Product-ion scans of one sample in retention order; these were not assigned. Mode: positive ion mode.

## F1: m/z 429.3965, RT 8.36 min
# MZ | Intensity (%)
109.1000 | 100
110.1047 | 6
127.1104 | 23
128.1160 | 2
267.2684 | 9
393.3724 | 16
394.3784 | 4
411.3800 | 8
427.2513 | 3
427.3055 | 6

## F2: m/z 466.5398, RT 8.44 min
# MZ | Intensity (%)
77.0384 | 7
81.0716 | 9
95.0879 | 8
98.9838 | 12
108.0841 | 10
117.0881 | 6
127.1312 | 10
133.1076 | 8
149.1367 | 17
167.1100 | 6
184.1263 | 6
187.1473 | 6
200.0443 | 7
216.0506 | 9
224.1870 | 9
241.1523 | 8
298.0989 | 6
315.2875 | 6
341.2871 | 7
451.3651 | 9
464.5358 | 9
466.5374 | 100

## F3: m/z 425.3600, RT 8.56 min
# MZ | Intensity (%)
81.0652 | 3
85.1011 | 3
86.1016 | 4
87.0413 | 7
88.0487 | 5
89.0586 | 2
95.0844 | 3
149.1285 | 4
217.1871 | 2
224.1194 | 2
248.0058 | 3
255.1258 | 3
305.2473 | 3
325.1352 | 5
369.3141 | 3
405.3809 | 4
420.9301 | 3
423.3293 | 2
425.3615 | 100

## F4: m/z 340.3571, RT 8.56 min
# MZ | Intensity (%)
85.0859 | 2
88.0724 | 6
91.0826 | 1
98.1033 | 2
111.1141 | 2
121.0959 | 2
135.1174 | 2
135.9150 | 2
167.1476 | 2
177.1609 | 2
184.1369 | 2
243.2190 | 2
253.1010 | 2
295.1813 | 2
303.3048 | 2
305.3087 | 2
314.0185 | 2
320.1939 | 2
321.3084 | 2
322.3220 | 2
338.3422 | 13
340.3596 | 100

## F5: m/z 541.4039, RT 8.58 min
# MZ | Intensity (%)
87.0434 | 10
128.1514 | 11
238.2526 | 10
256.2596 | 11
282.2843 | 28
283.2808 | 22
311.2710 | 11
311.3037 | 24
314.8126 | 10
328.2811 | 10
373.7745 | 10
397.2945 | 13
503.3252 | 10
538.1879 | 12
538.3950 | 10
538.5231 | 17
538.5593 | 11
538.8766 | 26
539.3839 | 9
539.4325 | 10
539.5187 | 14
541.4074 | 100

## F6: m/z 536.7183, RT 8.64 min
# MZ | Intensity (%)
81.0308 | 31
87.0418 | 31
108.0841 | 21
117.0906 | 90
137.1058 | 21
146.1126 | 16
166.1263 | 18
175.1328 | 32
186.1232 | 22
215.1456 | 25
233.1725 | 15
242.2872 | 14
244.1713 | 24
281.2951 | 16
282.2756 | 37
291.2253 | 36
298.2714 | 13
299.3062 | 17
339.3282 | 100
340.3266 | 37
342.3414 | 17
389.2582 | 13

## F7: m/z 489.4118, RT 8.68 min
# MZ | Intensity (%)
85.0632 | 6
107.0484 | 4
118.9759 | 6
121.0140 | 5
121.1010 | 5
123.1162 | 4
163.1025 | 6
209.1242 | 6
213.1258 | 5
217.1618 | 4
233.0708 | 6
233.1816 | 5
269.2972 | 6
311.2999 | 7
312.2948 | 6
337.2921 | 5
339.3239 | 100
340.3279 | 16
341.3377 | 6
343.3484 | 4
487.2982 | 4
487.3656 | 15

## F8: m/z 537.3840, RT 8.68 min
# MZ | Intensity (%)
99.0794 | 17
108.0853 | 10
117.0889 | 100
147.1234 | 11
157.1043 | 15
175.1333 | 49
186.1249 | 21
223.0573 | 11
224.1779 | 15
233.1753 | 20
255.1593 | 12
264.2719 | 12
282.2824 | 73
283.2839 | 28
291.2185 | 14
327.2048 | 10
340.3253 | 17
355.1049 | 11
369.1107 | 10
372.0838 | 11
389.2468 | 13
390.2878 | 10

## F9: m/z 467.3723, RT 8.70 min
# MZ | Intensity (%)
93.0683 | 11
101.0607 | 8
133.0833 | 8
135.1171 | 10
161.0775 | 10
167.0525 | 9
167.1402 | 11
169.0946 | 12
175.1498 | 9
189.1606 | 12
224.1782 | 11
226.0615 | 10
239.1509 | 15
267.1524 | 8
283.1708 | 11
295.3000 | 8
421.3389 | 8
464.7755 | 8
465.2567 | 13
465.3028 | 8
465.5223 | 11
467.3741 | 100

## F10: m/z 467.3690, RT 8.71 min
# MZ | Intensity (%)
85.0989 | 12
89.0564 | 17
95.0843 | 11
98.9825 | 11
133.0898 | 10
136.1166 | 9
145.0968 | 11
149.0974 | 15
161.0990 | 14
168.0532 | 11
182.1577 | 10
196.1282 | 11
209.0532 | 11
213.1516 | 11
283.1787 | 13
287.0044 | 11
384.2256 | 13
407.3293 | 10
421.1336 | 14
465.3219 | 9
465.4281 | 20
467.3732 | 100

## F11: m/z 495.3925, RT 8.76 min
# MZ | Intensity (%)
80.9736 | 3
98.9597 | 3
98.9831 | 100
99.1164 | 3
116.9946 | 12
157.1248 | 3
169.1913 | 3
171.1139 | 4
197.0845 | 3
230.0524 | 3
265.2566 | 4
267.1659 | 15
269.0322 | 3
269.1812 | 3
400.1549 | 3
433.3529 | 3
435.3611 | 19
435.9678 | 4
436.3655 | 9
448.4258 | 3
457.2831 | 4
493.2142 | 5

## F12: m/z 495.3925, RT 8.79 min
# MZ | Intensity (%)
95.0830 | 2
98.9830 | 100
116.9953 | 4
141.1627 | 2
146.1107 | 2
175.1437 | 2
221.1314 | 3
250.1546 | 2
267.1750 | 10
268.1826 | 3
269.0386 | 2
335.2708 | 4
435.3600 | 33
436.3679 | 8
457.3417 | 10
492.4179 | 2
493.2236 | 4
493.5422 | 5

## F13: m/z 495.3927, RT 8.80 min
# MZ | Intensity (%)
87.0445 | 2
98.9464 | 2
98.9830 | 100
116.9985 | 7
155.9625 | 2
171.0150 | 2
267.1682 | 8
298.0274 | 2
435.3573 | 14
436.3629 | 5
457.3425 | 7
458.3504 | 3
477.4366 | 3
492.5402 | 2
493.2141 | 3
493.3091 | 3
493.5374 | 3

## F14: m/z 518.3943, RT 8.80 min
# MZ | Intensity (%)
84.0423 | 100
98.9821 | 61
99.0779 | 9
141.1129 | 9
172.0227 | 10
238.1668 | 8
267.1798 | 16
307.1012 | 8
354.4023 | 8
359.0236 | 8
360.0029 | 12
361.1626 | 9
370.8064 | 8
391.3302 | 6
412.2828 | 10
428.3203 | 12
435.3564 | 36
469.3138 | 6
489.0399 | 8
515.3539 | 43
516.3301 | 18
516.5489 | 7

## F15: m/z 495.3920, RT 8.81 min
# MZ | Intensity (%)
85.1013 | 2
86.1046 | 3
87.0476 | 2
89.0624 | 3
91.0522 | 2
98.9827 | 100
99.0802 | 5
116.9952 | 9
137.1039 | 3
155.0123 | 4
229.1827 | 2
267.1748 | 17
269.1689 | 3
435.3576 | 15
436.3613 | 4
437.3680 | 2
448.3742 | 3
457.3503 | 7
493.1811 | 3
493.2246 | 3
493.5441 | 7
495.3985 | 3

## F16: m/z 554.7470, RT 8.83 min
# MZ | Intensity (%)
81.0312 | 21
87.0389 | 13
88.0453 | 14
101.0951 | 15
117.0887 | 100
118.0883 | 17
133.0878 | 12
175.1316 | 99
176.1327 | 14
186.1200 | 28
204.1479 | 12
205.1139 | 12
215.1444 | 13
233.1736 | 65
234.1783 | 13
252.2682 | 15
276.2886 | 13
291.2107 | 26
313.1949 | 19
371.2371 | 12
487.3251 | 15
505.3275 | 14

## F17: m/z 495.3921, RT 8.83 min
# MZ | Intensity (%)
98.9834 | 100
99.0804 | 3
99.9898 | 4
100.9858 | 3
116.9940 | 15
137.0096 | 3
157.1225 | 3
214.1854 | 3
235.1810 | 4
251.0480 | 3
267.1716 | 9
268.1667 | 5
285.1895 | 5
295.8237 | 4
345.3393 | 4
435.3594 | 25
436.3605 | 5
437.2126 | 3
441.3637 | 4
453.3759 | 5
457.3409 | 6
493.3674 | 4

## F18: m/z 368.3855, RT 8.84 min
# MZ | Intensity (%)
172.1663 | 5
175.1331 | 5
183.1893 | 14
200.2034 | 13
202.2002 | 6
227.7689 | 4
242.2487 | 5
269.2776 | 7
284.2927 | 13
295.1631 | 8
313.1730 | 4
349.3206 | 8
366.3386 | 8
368.3891 | 100

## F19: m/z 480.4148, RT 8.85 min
# MZ | Intensity (%)
87.0407 | 5
95.0506 | 3
98.9828 | 100
100.1146 | 4
100.9894 | 15
108.0278 | 6
116.9927 | 17
155.0714 | 4
170.2021 | 4
177.1704 | 3
194.1181 | 4
225.1496 | 4
253.0389 | 5
267.1675 | 8
272.0576 | 3
293.1851 | 4
309.1051 | 4
365.1667 | 8
398.4174 | 4
435.3444 | 5
436.3638 | 6
437.3550 | 4

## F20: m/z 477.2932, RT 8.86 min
# MZ | Intensity (%)
98.9830 | 100
116.9930 | 3
253.0426 | 3
267.1732 | 14
268.1719 | 5
365.1700 | 2
435.3568 | 15
436.3640 | 5

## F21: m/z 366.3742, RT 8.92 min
# MZ | Intensity (%)
79.0556 | 7
87.0425 | 7
95.0847 | 9
97.0644 | 6
99.0782 | 7
128.1031 | 6
142.1103 | 7
149.1295 | 4
159.0787 | 7
227.2253 | 6
250.0398 | 5
261.2405 | 11
262.2556 | 5
265.2635 | 5
282.2823 | 5
310.3083 | 7
324.3237 | 5
331.3309 | 7
332.3367 | 8
349.3143 | 7
349.3438 | 7
366.3770 | 100

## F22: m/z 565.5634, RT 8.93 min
# MZ | Intensity (%)
115.0745 | 6
117.0902 | 25
146.1105 | 19
175.1313 | 35
251.1876 | 7
264.1943 | 6
281.2950 | 17
282.2782 | 100
283.2829 | 24
293.7263 | 6
299.3029 | 23
309.3307 | 19
310.3093 | 70
311.3167 | 15
312.3217 | 7
313.3083 | 7
327.3389 | 21
328.3366 | 9
562.3269 | 6
563.3330 | 13
563.3647 | 13
565.5684 | 63

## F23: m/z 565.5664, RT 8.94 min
# MZ | Intensity (%)
87.0442 | 7
99.0784 | 6
108.0844 | 8
117.0890 | 37
137.1089 | 7
175.1326 | 24
233.1756 | 12
281.2950 | 13
282.2781 | 64
283.2858 | 12
291.2183 | 8
299.3046 | 11
309.3250 | 10
310.3126 | 60
311.3143 | 9
312.3206 | 4
313.2995 | 6
327.3381 | 23
328.3392 | 8
554.8754 | 4
562.3381 | 6
565.5691 | 100

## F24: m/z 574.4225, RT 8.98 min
# MZ | Intensity (%)
79.0644 | 7
81.0283 | 15
87.0407 | 18
115.0729 | 14
117.0900 | 100
146.1137 | 9
157.1073 | 11
175.1335 | 46
186.1217 | 26
233.1751 | 39
238.8304 | 7
244.1651 | 21
273.1834 | 9
287.1442 | 8
291.2191 | 11
298.2765 | 7
352.2513 | 8
367.3569 | 10
423.2304 | 6
487.3208 | 8
545.3788 | 9
572.4318 | 9

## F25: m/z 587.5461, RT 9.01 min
# MZ | Intensity (%)
87.0436 | 23
108.0840 | 15
117.0903 | 22
131.0707 | 8
153.0723 | 8
173.9050 | 8
177.1609 | 10
185.1408 | 8
203.1283 | 9
217.1664 | 9
266.2837 | 10
291.2181 | 11
298.2641 | 7
348.2820 | 8
349.2463 | 8
398.2704 | 8
407.2868 | 8
481.2584 | 7
585.4267 | 10
585.4666 | 14
586.0392 | 21
587.5522 | 100

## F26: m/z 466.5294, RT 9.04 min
# MZ | Intensity (%)
87.0421 | 4
89.0589 | 8
113.1337 | 4
115.0752 | 4
135.1119 | 6
161.0387 | 6
167.0500 | 4
171.8897 | 5
177.1111 | 5
222.1461 | 5
223.0628 | 6
239.1578 | 8
266.9988 | 5
267.7133 | 7
345.1819 | 4
356.0849 | 4
373.0524 | 5
414.0183 | 6
437.2362 | 4
450.3630 | 5
464.4186 | 8
466.5355 | 100

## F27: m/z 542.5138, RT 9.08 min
# MZ | Intensity (%)
87.0412 | 10
117.0932 | 7
238.2535 | 8
252.2712 | 11
254.2473 | 6
270.2766 | 12
271.2216 | 8
271.2825 | 8
271.7158 | 9
288.3041 | 6
309.2793 | 7
312.2954 | 10
386.2725 | 5
506.4998 | 9
522.4833 | 10
524.5085 | 51
525.5347 | 7
526.5076 | 9
539.4269 | 11
540.4987 | 5
540.5477 | 11
542.5168 | 100

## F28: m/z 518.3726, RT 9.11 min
# MZ | Intensity (%)
83.0844 | 7
84.0424 | 100
85.0461 | 8
98.9819 | 19
102.0948 | 10
109.1020 | 7
117.0840 | 7
118.9963 | 8
145.1018 | 7
179.1759 | 8
192.9017 | 7
261.1668 | 11
262.2516 | 8
267.1712 | 17
298.0084 | 10
365.1799 | 15
383.8111 | 10
435.3648 | 20
479.3224 | 10
503.1256 | 9
515.3487 | 64
516.3665 | 25

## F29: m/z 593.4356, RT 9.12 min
# MZ | Intensity (%)
81.0324 | 18
87.0428 | 19
99.0776 | 19
117.0909 | 100
157.0990 | 28
175.1321 | 86
186.1232 | 39
204.1401 | 15
215.1451 | 55
221.1518 | 17
233.1732 | 43
244.1654 | 19
279.1911 | 15
291.2163 | 21
309.3274 | 17
310.3146 | 51
352.2496 | 13
366.2649 | 13
389.2490 | 16
430.2899 | 14
487.3296 | 13
591.4404 | 14

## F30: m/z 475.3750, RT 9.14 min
# MZ | Intensity (%)
85.1001 | 2
98.9832 | 100
116.9938 | 10
219.1382 | 3
267.1727 | 10
268.1803 | 3
435.3618 | 10
436.3633 | 3
473.2661 | 3
473.3059 | 3

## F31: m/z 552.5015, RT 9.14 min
# MZ | Intensity (%)
99.0807 | 13
107.0868 | 8
116.1075 | 8
121.1000 | 10
123.1159 | 12
139.1138 | 9
214.8844 | 9
233.2232 | 11
250.2509 | 10
251.2417 | 11
262.2551 | 100
280.2673 | 11
281.2643 | 9
382.3722 | 8
516.4731 | 30
517.4789 | 14
534.0159 | 10
534.4937 | 52
535.4890 | 21
536.4757 | 10
536.5102 | 8
550.6080 | 15

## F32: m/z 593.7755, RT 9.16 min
# MZ | Intensity (%)
81.0284 | 16
87.0449 | 12
99.0763 | 13
115.0750 | 16
117.0898 | 100
146.1086 | 18
158.1182 | 18
175.1327 | 98
186.1237 | 31
215.1456 | 67
217.1842 | 14
233.1747 | 40
234.1839 | 16
244.1678 | 12
291.2184 | 13
310.3081 | 23
313.1970 | 16
313.2822 | 13
349.2581 | 23
389.2457 | 15
487.3202 | 13
590.4213 | 12

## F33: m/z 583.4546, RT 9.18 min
# MZ | Intensity (%)
101.0863 | 4
117.0919 | 17
157.1222 | 5
175.1353 | 13
176.1380 | 5
187.1282 | 4
187.1643 | 5
239.1542 | 5
239.1863 | 4
245.0787 | 7
263.2339 | 7
283.2661 | 8
300.3169 | 4
301.2016 | 5
311.3123 | 5
385.1795 | 5
526.3286 | 5
580.5394 | 5
580.7265 | 5
581.3896 | 7
581.9330 | 5
583.4573 | 100

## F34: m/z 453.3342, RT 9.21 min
# MZ | Intensity (%)
84.0805 | 6
88.9235 | 6
98.9837 | 28
101.0938 | 11
115.0762 | 5
116.9978 | 4
185.1892 | 5
187.0363 | 58
188.0146 | 4
188.0381 | 4
199.1613 | 11
205.0433 | 4
222.1886 | 5
283.1683 | 4
283.2675 | 4
368.2573 | 5
407.3324 | 4
435.3502 | 7
437.3603 | 5
450.3862 | 5
451.2200 | 15
453.3357 | 100

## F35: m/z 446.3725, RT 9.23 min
# MZ | Intensity (%)
83.0837 | 38
95.0820 | 29
98.9819 | 49
133.0815 | 32
137.0526 | 26
139.0819 | 36
151.0688 | 34
167.0362 | 61
174.0769 | 46
177.1575 | 31
179.0683 | 41
204.1090 | 52
217.1116 | 35
341.1953 | 43
385.2428 | 32
427.3673 | 46
428.3543 | 28
429.3515 | 49
443.3260 | 46
444.2952 | 33
444.3446 | 83
446.3722 | 100

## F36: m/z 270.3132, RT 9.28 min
# MZ | Intensity (%)
111.1124 | 3
156.0089 | 4
169.1021 | 4
174.0845 | 7
212.1337 | 3
244.2029 | 5
270.3148 | 100

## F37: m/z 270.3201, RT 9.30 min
# MZ | Intensity (%)
79.0505 | 7
85.1010 | 9
227.1390 | 6
270.3162 | 100

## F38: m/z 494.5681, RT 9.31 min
# MZ | Intensity (%)
98.9833 | 100
99.0798 | 6
99.1151 | 4
100.9854 | 3
116.9955 | 7
133.0833 | 3
157.1253 | 4
264.2701 | 5
267.1716 | 24
268.1778 | 5
270.3114 | 3
275.1548 | 3
321.8138 | 3
375.2015 | 3
435.3574 | 18
436.3715 | 5
457.3333 | 3
465.3983 | 4
474.4597 | 3
478.5138 | 4
479.4877 | 3
494.5645 | 40

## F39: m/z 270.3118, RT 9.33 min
# MZ | Intensity (%)
92.0489 | 4
114.0926 | 5
125.0802 | 3
181.0737 | 4
226.2491 | 4
270.3151 | 100

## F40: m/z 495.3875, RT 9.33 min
# MZ | Intensity (%)
85.0994 | 5
98.9835 | 100
99.0791 | 5
116.9915 | 6
203.1332 | 3
267.1764 | 16
268.1779 | 5
270.3042 | 3
282.2747 | 3
283.1705 | 4
285.1870 | 5
317.2499 | 2
435.3641 | 20
436.3787 | 3
437.3727 | 5
457.3488 | 5
492.3679 | 2
492.5650 | 5
493.5190 | 3
493.5434 | 5

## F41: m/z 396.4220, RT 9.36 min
# MZ | Intensity (%)
84.0408 | 7
124.9958 | 8
125.1240 | 6
129.1213 | 6
133.0854 | 6
147.1047 | 6
157.0645 | 7
172.1692 | 7
176.1331 | 8
190.0953 | 5
199.0789 | 5
200.1994 | 5
202.1662 | 9
256.2624 | 6
285.3028 | 6
319.2950 | 7
349.2963 | 7
377.3311 | 7
380.3074 | 8
394.2167 | 19
394.3199 | 10
396.4182 | 100

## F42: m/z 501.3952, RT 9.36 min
# MZ | Intensity (%)
77.0209 | 18
87.0431 | 48
117.0869 | 27
129.0567 | 21
131.0715 | 19
145.0819 | 17
145.1002 | 22
165.0676 | 18
171.0301 | 21
175.1330 | 20
199.1141 | 25
227.2046 | 19
245.1523 | 100
246.1609 | 29
295.2285 | 25
408.7593 | 19
411.2673 | 21
479.3641 | 29
481.0282 | 18
487.2922 | 27
499.5227 | 21
501.3944 | 71

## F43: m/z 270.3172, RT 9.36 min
# MZ | Intensity (%)
100.1245 | 100
126.1356 | 46
133.1054 | 34
194.2063 | 44
254.2176 | 44

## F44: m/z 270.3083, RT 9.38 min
# MZ | Intensity (%)
85.0999 | 94
105.0321 | 44
115.0466 | 75
203.1071 | 54
228.2302 | 60
251.2033 | 77
252.2102 | 100

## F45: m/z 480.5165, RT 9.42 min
# MZ | Intensity (%)
87.0450 | 3
98.9827 | 16
99.9891 | 2
109.1070 | 3
116.9945 | 3
145.1238 | 3
149.1342 | 2
228.2349 | 9
229.2303 | 5
242.2795 | 2
256.2651 | 5
256.2894 | 2
257.2708 | 2
267.1670 | 4
269.2282 | 2
284.3173 | 3
300.2038 | 2
436.3591 | 3
437.3666 | 3
465.3827 | 2
477.2828 | 2
480.5141 | 100

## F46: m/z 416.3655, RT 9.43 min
# MZ | Intensity (%)
83.1092 | 1
119.0844 | 3
135.0800 | 2
150.0683 | 13
151.0744 | 40
152.0763 | 5
164.0832 | 2
177.0880 | 3
189.0908 | 1
191.1056 | 11
192.1125 | 1
194.1992 | 1
205.1188 | 3
219.1338 | 1
282.1331 | 1
287.8319 | 1
308.9954 | 1
380.0300 | 1
414.8416 | 1
416.3659 | 100

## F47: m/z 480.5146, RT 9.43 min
# MZ | Intensity (%)
85.1016 | 2
87.0448 | 4
98.9846 | 17
100.9921 | 1
117.0898 | 1
118.9986 | 2
137.0596 | 2
153.8255 | 2
202.1390 | 2
209.1060 | 1
214.2224 | 2
221.0993 | 2
228.2281 | 2
229.2304 | 3
242.2812 | 3
256.2679 | 3
257.2717 | 2
307.3143 | 2
364.3028 | 1
398.1331 | 2
478.8770 | 2
480.5159 | 100

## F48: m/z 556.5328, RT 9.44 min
# MZ | Intensity (%)
95.0828 | 10
124.0869 | 24
125.0893 | 16
254.2462 | 10
254.2844 | 11
264.2687 | 11
266.2834 | 37
268.2627 | 93
282.2769 | 12
284.2942 | 45
285.2994 | 10
286.2728 | 24
302.3107 | 15
521.5022 | 11
536.5028 | 16
537.5049 | 13
538.5158 | 58
539.5256 | 27
554.3754 | 13
554.4194 | 13
554.5176 | 42
556.5280 | 100

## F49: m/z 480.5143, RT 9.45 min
# MZ | Intensity (%)
87.0445 | 1
98.9830 | 17
102.0905 | 1
116.9939 | 1
117.0829 | 1
172.1673 | 1
203.1248 | 2
228.2050 | 1
229.2357 | 1
256.2609 | 5
267.1786 | 2
267.2200 | 1
311.1365 | 1
313.1404 | 1
403.9237 | 1
409.2475 | 1
435.3637 | 2
465.3605 | 1
466.4517 | 1
477.4212 | 1
478.4290 | 2
480.5153 | 100

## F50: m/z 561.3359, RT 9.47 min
# MZ | Intensity (%)
87.0434 | 16
99.0776 | 6
100.0802 | 8
124.0857 | 47
125.0918 | 10
160.1102 | 6
175.1306 | 8
195.1477 | 7
264.2654 | 29
281.2935 | 9
282.2802 | 39
299.3013 | 14
310.3109 | 39
311.2050 | 7
515.3159 | 13
516.3179 | 11
540.5269 | 8
544.5094 | 14
545.5161 | 7
559.3827 | 86
559.5123 | 17
561.3290 | 100

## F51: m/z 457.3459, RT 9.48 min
# MZ | Intensity (%)
109.1002 | 6
118.1239 | 5
171.0115 | 4
185.1018 | 4
190.9014 | 3
195.1208 | 3
309.8343 | 4
369.2184 | 3
383.3271 | 4
413.3463 | 3
434.3045 | 4
437.3336 | 3
441.3499 | 3
454.4041 | 3
455.3298 | 3
455.4184 | 3
457.3444 | 100

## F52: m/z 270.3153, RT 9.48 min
# MZ | Intensity (%)
85.0996 | 10
97.1029 | 7
121.0958 | 6
125.1318 | 4
186.1507 | 4
268.2691 | 3
270.3170 | 100

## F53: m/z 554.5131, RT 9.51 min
# MZ | Intensity (%)
124.0857 | 23
133.0863 | 8
252.2681 | 11
264.2693 | 74
265.2759 | 9
268.2653 | 47
269.2716 | 28
282.2792 | 53
283.2801 | 12
286.2755 | 17
300.2893 | 12
308.2657 | 8
311.2977 | 13
312.2511 | 26
330.2670 | 29
518.4943 | 21
519.4902 | 21
536.5055 | 100
537.5055 | 31
538.5164 | 11
551.3557 | 10
554.5081 | 70

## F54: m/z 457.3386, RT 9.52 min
# MZ | Intensity (%)
98.0987 | 8
98.9859 | 4
119.0864 | 5
120.9640 | 4
121.0838 | 6
163.0557 | 6
203.1509 | 6
224.1293 | 4
240.1160 | 5
441.3251 | 5
451.1605 | 4
455.3430 | 3
457.3397 | 100

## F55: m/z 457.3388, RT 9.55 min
# MZ | Intensity (%)
137.0064 | 4
200.1706 | 5
231.1213 | 4
270.2414 | 5
286.8222 | 6
295.1827 | 4
331.3437 | 6
342.1605 | 4
353.2519 | 7
386.2900 | 4
399.2033 | 6
439.3235 | 5
454.5176 | 3
454.9742 | 4
455.3215 | 12
457.3380 | 100

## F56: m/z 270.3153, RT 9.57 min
# MZ | Intensity (%)
85.0997 | 10
109.0990 | 4
112.1211 | 7
124.1184 | 5
127.1478 | 8
132.9878 | 10
225.1273 | 6
251.2027 | 6
254.2434 | 7
270.3165 | 100

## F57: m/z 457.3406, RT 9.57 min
# MZ | Intensity (%)
137.0079 | 6
270.1481 | 4
289.1510 | 6
296.3300 | 6
328.1793 | 5
365.7762 | 6
455.2659 | 4
455.3191 | 3
457.3376 | 100

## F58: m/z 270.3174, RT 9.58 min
# MZ | Intensity (%)
85.1031 | 7
93.0680 | 6
108.0441 | 5
139.1172 | 8
196.1343 | 4
230.1374 | 4
251.2043 | 5
254.2492 | 5
270.3149 | 100

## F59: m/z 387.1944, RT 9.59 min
# MZ | Intensity (%)
145.9446 | 6
237.1172 | 6
322.3121 | 4
338.3477 | 7
339.2141 | 4
341.1636 | 8
342.2014 | 20
345.2014 | 4
385.2531 | 39
385.2876 | 22
387.1996 | 100

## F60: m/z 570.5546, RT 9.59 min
# MZ | Intensity (%)
81.0679 | 10
116.0737 | 12
133.0865 | 32
134.0759 | 10
175.1339 | 18
189.0993 | 12
237.9409 | 11
266.2853 | 23
282.2785 | 11
284.2995 | 39
338.7221 | 10
377.2840 | 11
493.4702 | 13
516.5038 | 11
531.3100 | 10
550.9547 | 11
552.5334 | 100
553.5294 | 41
567.4355 | 21
568.4496 | 13
568.5730 | 20
568.8677 | 10

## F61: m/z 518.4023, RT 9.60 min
# MZ | Intensity (%)
84.0428 | 86
85.1033 | 9
98.9852 | 79
100.9861 | 10
116.9948 | 21
162.1302 | 11
163.1450 | 9
177.1677 | 9
178.9175 | 7
198.8825 | 9
267.0016 | 8
267.1720 | 31
294.2458 | 7
297.9236 | 7
435.3159 | 7
436.3556 | 8
479.0282 | 10
479.3247 | 14
480.5236 | 11
503.3229 | 10
515.3583 | 100
516.3527 | 54

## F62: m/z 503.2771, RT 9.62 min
# MZ | Intensity (%)
81.0283 | 6
87.0546 | 6
133.0812 | 8
147.0606 | 5
191.1797 | 8
197.0645 | 6
210.1209 | 8
311.2888 | 8
315.2119 | 4
345.1515 | 5
360.2065 | 5
371.6768 | 6
442.4987 | 8
457.2559 | 7
458.2857 | 4
459.3557 | 6
460.3724 | 5
477.3863 | 5
501.3193 | 8
501.3506 | 9
501.3825 | 10
503.2790 | 100

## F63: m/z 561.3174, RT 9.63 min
# MZ | Intensity (%)
124.0570 | 4
124.0845 | 17
136.0792 | 5
158.9749 | 12
165.0908 | 7
227.1429 | 4
282.2759 | 12
310.3124 | 23
343.7456 | 7
357.3455 | 4
387.2370 | 5
457.2773 | 4
493.3289 | 5
505.2566 | 6
544.5169 | 9
547.5256 | 4
553.0095 | 5
558.2933 | 5
559.3109 | 6
559.3807 | 100
559.5383 | 12
561.3220 | 91

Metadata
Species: Homo sapiens
Acquired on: maXis
Preparation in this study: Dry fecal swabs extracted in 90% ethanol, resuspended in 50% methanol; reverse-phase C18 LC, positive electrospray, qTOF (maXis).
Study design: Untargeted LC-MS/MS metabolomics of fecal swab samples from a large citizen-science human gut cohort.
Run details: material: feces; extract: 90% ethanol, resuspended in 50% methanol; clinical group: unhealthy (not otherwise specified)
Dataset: AmericanGut3K dataset
Repository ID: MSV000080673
